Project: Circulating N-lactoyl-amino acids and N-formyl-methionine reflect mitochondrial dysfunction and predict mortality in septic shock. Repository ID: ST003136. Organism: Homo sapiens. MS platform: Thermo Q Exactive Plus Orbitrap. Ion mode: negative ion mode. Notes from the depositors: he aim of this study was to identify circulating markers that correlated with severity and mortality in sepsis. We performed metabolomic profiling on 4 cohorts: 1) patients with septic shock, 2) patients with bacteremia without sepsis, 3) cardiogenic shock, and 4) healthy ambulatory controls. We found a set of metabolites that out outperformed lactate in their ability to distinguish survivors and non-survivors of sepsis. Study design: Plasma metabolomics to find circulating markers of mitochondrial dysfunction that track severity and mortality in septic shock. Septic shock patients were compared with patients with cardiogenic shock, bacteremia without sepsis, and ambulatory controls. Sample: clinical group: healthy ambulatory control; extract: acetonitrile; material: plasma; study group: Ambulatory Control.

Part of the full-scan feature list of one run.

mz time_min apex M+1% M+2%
402.689 3.90 7.3e4 - -
124.040 3.90 7.3e4 - -
155.046 3.90 7.3e4 - -
518.607 3.90 6.8e4 - -
576.565 3.90 6.3e4 - -
154.062 3.90 6.3e4 - -
224.819 3.90 5.9e4 - -
221.053 3.90 5.6e4 - -
373.102 3.90 5.4e4 - -
300.068 3.90 5.4e4 - -
382.721 3.90 5.4e4 - -
168.858 3.90 5.4e4 - -
199.007 3.90 5.4e4 - -
80.917 3.90 5.3e4 - -
560.591 3.90 5.2e4 - -
340.737 3.90 5.1e4 - -
237.003 3.90 4.6e4 - -
346.118 3.90 4.5e4 - -
562.588 3.90 4.2e4 - -
309.101 3.90 3.4e4 - -
87.045 3.92 4.9e5 - -
241.145 3.92 3.6e5 - -
98.949 3.92 3.0e5 - -
326.760 3.92 2.3e5 - -
328.757 3.92 2.0e5 - -
381.132 3.92 2.0e5 - -
91.030 3.92 1.8e5 - -
261.088 3.92 1.7e5 - -
286.772 3.92 1.6e5 - -
444.674 3.92 1.2e5 - -
386.716 3.92 1.2e5 - -
227.129 3.92 1.1e5 - -
324.763 3.92 1.1e5 - -
269.051 3.92 1.1e5 - -
233.103 3.92 1.0e5 - -
275.036 3.92 9.4e4 - -
330.754 3.92 9.3e4 - -
476.183 3.92 9.2e4 - -
442.677 3.92 9.0e4 - -
502.633 3.92 9.0e4 - -
329.153 3.92 8.9e4 - -
100.946 3.92 8.5e4 - -
359.135 3.92 7.6e4 - -
198.114 3.92 7.0e4 - -
504.630 3.92 6.7e4 - -
288.770 3.92 6.3e4 - -
458.651 3.92 5.9e4 - -
520.603 3.92 5.8e4 - -
139.051 3.92 5.8e4 - -
462.645 3.92 5.7e4 - -
516.609 3.92 5.2e4 - -
214.837 3.92 5.1e4 - -
301.052 3.92 4.8e4 - -
214.997 3.92 3.8e4 - -
173.004 3.94 3.1e5 - -
229.145 3.94 2.7e5 - -
325.081 3.94 2.3e5 - -
284.775 3.94 2.2e5 - -
293.176 3.94 1.8e5 - -
85.030 3.94 1.6e5 - -
130.957 3.94 1.5e5 - -
211.047 3.94 1.2e5 - -
361.224 3.94 1.1e5 - -
384.719 3.94 1.1e5 - -
279.099 3.94 1.0e5 - -
175.001 3.94 1.0e5 - -
99.009 3.94 9.9e4 - -
169.834 3.94 8.5e4 - -
167.837 3.94 8.0e4 - -
327.078 3.94 7.6e4 - -
446.671 3.94 7.5e4 - -
400.692 3.94 7.0e4 - -
184.062 3.94 7.0e4 - -
173.046 3.94 6.7e4 - -
398.104 3.94 6.6e4 - -
460.648 3.94 6.6e4 - -
500.636 3.94 5.9e4 - -
271.041 3.94 5.9e4 - -
197.013 3.94 4.7e4 - -
242.104 3.94 3.7e4 - -
331.150 3.94 3.4e4 - -
122.036 3.94 3.1e4 - -
558.594 3.94 2.9e4 - -
201.054 3.96 5.4e5 - -
99.045 3.96 3.9e5 - -
215.068 3.96 3.6e5 9 20
160.062 3.96 3.0e5 - -
203.051 3.96 1.9e5 - -
273.092 3.96 1.2e5 - -
261.008 3.96 8.3e4 - -
171.078 3.96 6.2e4 - -
179.038 3.96 5.0e4 - -
172.098 3.96 4.4e4 - -
143.021 3.96 3.5e4 - -
276.109 3.96 3.4e4 - -
124.002 3.98 1.9e5 - -
195.041 3.98 1.4e5 - -
187.061 3.98 8.0e4 - -
407.102 3.98 4.8e4 - -
443.156 4.00 2.4e5 24 -
209.013 4.00 1.9e5 - -
91.030 4.00 1.8e5 - -
131.071 4.00 1.4e5 - -
164.039 4.00 1.0e5 - -
127.001 4.02 7.0e4 - -
250.982 4.02 6.8e4 - -
185.022 4.02 5.9e4 - -
106.041 4.02 4.9e4 - -
74.962 4.02 4.5e4 - -
243.018 4.04 6.1e5 - -
188.057 4.04 4.3e5 - -
227.104 4.04 2.1e5 - -
147.030 4.04 2.1e5 - -
263.038 4.06 5.1e5 - -
239.060 4.06 5.0e5 - -
165.019 4.06 3.9e5 - -
539.250 4.06 3.7e5 - -
116.051 4.06 3.6e5 - -
303.012 4.06 3.4e5 - -
487.113 4.06 2.6e5 - -
241.057 4.06 2.3e5 - -
305.009 4.06 1.4e5 - -
204.080 4.06 1.3e5 - -
235.045 4.06 1.1e5 - -
334.974 4.06 1.1e5 - -
394.930 4.06 1.0e5 - -
285.086 4.06 8.6e4 - -
392.933 4.06 7.9e4 - -
283.119 4.06 6.5e4 - -
319.000 4.08 5.8e5 - -
291.996 4.08 4.9e5 - -
273.986 4.08 4.1e5 - -
288.986 4.08 3.5e5 - -
320.997 4.08 3.4e5 - -
400.098 4.08 3.2e5 - -
376.959 4.08 3.2e5 - -
378.956 4.08 2.6e5 - -
270.975 4.08 2.4e5 - -
397.088 4.08 1.8e5 - -
291.000 4.08 1.8e5 - -
238.055 4.08 1.3e5 - -
367.151 4.08 1.2e5 - -
272.989 4.08 1.2e5 - -
196.008 4.08 1.1e5 - -
494.873 4.08 9.9e4 - -
220.045 4.08 9.8e4 - -
434.917 4.08 9.1e4 - -
336.971 4.08 8.4e4 - -
334.119 4.08 8.1e4 - -
302.015 4.08 8.1e4 - -
250.073 4.08 7.5e4 - -
288.060 4.08 7.5e4 - -
292.996 4.08 7.0e4 - -
87.045 4.10 6.8e5 - -
74.024 4.10 6.6e5 - -
174.037 4.10 6.3e5 - -
280.084 4.10 5.4e5 14 -
93.039 4.10 5.3e5 - -
277.015 4.10 5.2e5 - -
195.066 4.10 4.5e5 - -
171.027 4.10 4.1e5 - -
335.116 4.10 4.0e5 - -
131.035 4.10 3.9e5 - -
277.074 4.10 3.3e5 - -
356.070 4.10 2.7e5 - -
149.993 4.10 2.3e5 - -
117.034 4.10 2.1e5 - -
279.012 4.10 2.0e5 - -
436.914 4.10 2.0e5 - -
151.990 4.10 1.8e5 - -
279.088 4.10 1.8e5 - -
342.066 4.10 1.6e5 - -
287.990 4.10 1.2e5 - -
284.095 4.10 9.2e4 - -
380.953 4.10 8.8e4 - -
402.124 4.10 8.7e4 - -
276.077 4.10 8.4e4 - -
115.020 4.12 4.9e5 - -
71.014 4.12 4.4e5 - -
179.056 4.12 3.6e5 - -
221.012 4.12 3.3e5 - -
427.161 4.12 3.2e5 - -
424.151 4.12 2.7e5 - -
328.140 4.12 2.4e5 - -
196.048 4.12 2.0e5 - -
191.063 4.12 1.7e5 - -
146.983 4.12 1.7e5 - -
351.110 4.12 1.7e5 - -
102.064 4.12 9.8e4 - -
156.067 4.12 9.4e4 - -
126.017 4.12 9.3e4 - -
378.242 4.12 6.3e4 - -
359.081 4.14 4.0e5 - -
267.109 4.14 3.0e5 - -
176.002 4.14 2.2e5 - -
196.082 4.14 1.8e5 - -
114.024 4.14 1.6e5 - -
144.046 4.14 1.5e5 - -
107.051 4.14 1.4e5 - -
222.030 4.14 1.4e5 - -
